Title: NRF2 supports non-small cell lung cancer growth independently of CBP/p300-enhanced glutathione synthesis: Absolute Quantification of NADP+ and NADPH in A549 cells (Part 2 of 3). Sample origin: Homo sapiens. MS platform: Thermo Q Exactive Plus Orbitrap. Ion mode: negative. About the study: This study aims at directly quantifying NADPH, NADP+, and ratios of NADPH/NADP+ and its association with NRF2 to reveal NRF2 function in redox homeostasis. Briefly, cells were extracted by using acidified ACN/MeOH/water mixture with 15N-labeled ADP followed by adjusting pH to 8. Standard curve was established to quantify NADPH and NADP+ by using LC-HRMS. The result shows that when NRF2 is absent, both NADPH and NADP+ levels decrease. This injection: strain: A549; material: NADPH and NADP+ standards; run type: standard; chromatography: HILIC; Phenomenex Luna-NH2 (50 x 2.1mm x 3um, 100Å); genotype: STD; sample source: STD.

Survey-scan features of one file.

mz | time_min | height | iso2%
96.977 | 2.43 | 4.2e5 | -
216.976 | 2.43 | 3.7e4 | -
546.020 | 2.43 | 3.0e4 | -
172.074 | 2.43 | 2.9e4 | -
141.033 | 2.43 | 2.8e4 | -
497.313 | 2.44 | 1.2e5 | -
216.978 | 2.44 | 5.4e4 | -
156.998 | 2.44 | 5.2e4 | -
435.275 | 2.44 | 3.6e4 | -
215.994 | 2.45 | 3.5e4 | -
154.938 | 2.45 | 3.2e4 | -
96.977 | 2.46 | 4.6e5 | -
158.046 | 2.46 | 8.2e4 | -
144.046 | 2.46 | 6.5e4 | -
172.965 | 2.46 | 5.4e4 | -
141.012 | 2.47 | 3.5e5 | -
235.083 | 2.47 | 2.7e4 | -
216.142 | 2.47 | 2.6e4 | -
155.947 | 2.47 | 1.3e6 | -
155.002 | 2.47 | 2.5e5 | -
172.081 | 2.47 | 1.8e5 | -
154.941 | 2.47 | 1.0e5 | -
172.950 | 2.47 | 6.2e4 | -
80.965 | 2.47 | 4.5e4 | -
174.985 | 2.47 | 3.7e4 | -
126.997 | 2.47 | 3.6e4 | -
94.981 | 2.48 | 1.1e6 | -
176.949 | 2.48 | 4.2e4 | -
217.995 | 2.48 | 3.5e4 | -
76.970 | 2.48 | 3.6e5 | -
141.012 | 2.48 | 3.4e5 | -
173.962 | 2.48 | 3.3e4 | -
202.978 | 2.49 | 4.7e4 | -
216.971 | 2.49 | 2.7e4 | -
212.120 | 2.49 | 2.7e4 | -
199.007 | 2.50 | 3.0e4 | -
149.046 | 2.51 | 4.0e4 | -
84.951 | 2.51 | 2.8e4 | -
198.954 | 2.51 | 2.6e4 | -
96.977 | 2.52 | 4.7e5 | -
